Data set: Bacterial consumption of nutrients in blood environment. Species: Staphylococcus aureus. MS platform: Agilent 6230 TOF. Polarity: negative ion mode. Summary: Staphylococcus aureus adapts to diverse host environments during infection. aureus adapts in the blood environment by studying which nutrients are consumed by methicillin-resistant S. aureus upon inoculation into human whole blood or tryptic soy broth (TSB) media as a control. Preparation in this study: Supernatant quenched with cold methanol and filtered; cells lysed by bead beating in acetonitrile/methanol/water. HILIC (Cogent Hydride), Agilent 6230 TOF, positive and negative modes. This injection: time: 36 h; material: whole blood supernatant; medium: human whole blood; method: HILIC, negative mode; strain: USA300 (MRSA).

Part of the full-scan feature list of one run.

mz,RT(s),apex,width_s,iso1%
592.814,167,6.7e3,14,-
652.798,168,3.5e4,53,-
750.775,168,3.4e4,44,-
537.066,168,1.6e4,13,-
690.789,168,9.3e3,26,-
284.962,168,9.0e3,8,-
766.751,168,8.7e3,46,-
505.212,168,8.0e3,6,-
197.928,168,7.3e3,6,-
657.023,168,6.9e3,14,-
1037.996,169,7.3e3,14,-
570.819,169,6.7e3,15,-
183.010,169,6.5e3,10,-
668.790,170,9.7e3,10,-
529.111,170,6.4e3,20,-
400.909,170,6.4e3,29,-
336.887,171,2.8e4,60,-
439.085,171,1.8e4,16,-
870.734,171,1.1e4,35,-
352.962,171,1.0e4,13,-
641.809,171,8.1e3,22,-
163.023,171,7.9e3,24,-
581.831,171,7.0e3,24,-
254.045,171,6.7e3,8,-
450.842,171,6.6e3,22,-
305.056,171,6.5e3,12,-
514.809,171,6.4e3,11,-
570.811,171,6.3e3,12,-
135.025,172,3.4e4,48,-
674.780,172,1.6e4,30,-
772.757,172,1.4e4,36,-
377.084,172,1.4e4,18,-
198.024,172,1.1e4,17,-
447.203,172,1.1e4,11,-
461.215,172,9.4e3,8,-
519.209,172,6.3e3,20,-
523.309,173,8.9e3,4,-
243.026,173,8.6e3,23,-
559.195,173,7.0e3,14,-
154.964,174,1.8e4,118,-
254.987,174,1.6e4,10,-
171.053,174,1.3e4,10,-
181.030,174,1.2e4,14,-
333.051,174,7.3e3,14,-
482.139,175,1.2e4,14,-
668.777,175,9.7e3,15,-
179.053,175,8.7e3,15,-
504.170,175,6.6e3,6,-
252.909,176,1.7e4,30,-
174.001,176,7.4e3,21,-
819.072,178,3.3e4,14,23
554.821,178,2.9e4,34,-
721.096,178,2.1e4,15,22
136.882,178,1.8e4,15,-
456.845,178,1.8e4,38,-
939.032,178,1.6e4,16,26
841.054,178,1.2e4,18,-
394.847,178,1.1e4,83,-
507.231,178,1.0e4,11,-
270.934,178,7.4e3,9,-
177.035,178,7.3e3,19,-
815.343,178,7.2e3,12,-
543.144,178,7.0e3,15,-
917.048,178,6.6e3,13,-
699.116,179,3.1e4,16,29
961.011,180,7.6e3,18,-
310.997,180,7.0e3,6,-
63.992,181,2.5e4,115,-
223.950,181,1.7e4,26,-
1021.689,181,1.1e4,7,-
659.095,181,9.6e3,18,-
1038.007,181,9.4e3,32,-
1058.985,181,7.7e3,15,-
794.740,181,7.3e3,27,-
617.155,181,6.3e3,10,-
549.166,182,2.4e4,16,27
284.966,182,1.2e4,15,-
111.005,182,1.0e4,8,-
110.978,182,9.5e3,8,-
445.068,182,9.4e3,84,-
363.119,182,9.1e3,13,-
289.001,182,8.8e3,4,-
497.180,182,8.8e3,13,-
479.190,182,7.5e3,8,-
504.173,182,7.2e3,7,-
570.804,182,6.9e3,14,-
251.068,182,6.4e3,14,-
390.876,183,1.6e4,7,-
219.051,183,9.3e3,26,-
236.921,183,8.0e3,13,-
573.218,183,6.7e3,8,-
155.864,184,2.9e4,51,-
483.156,184,1.7e4,39,34
696.763,184,8.6e3,28,-
180.029,184,7.3e3,9,-
183.016,184,7.1e3,10,-
576.804,185,1.4e4,31,-
499.155,185,1.3e4,30,-
217.042,185,1.2e4,16,-
997.639,185,8.1e3,37,-
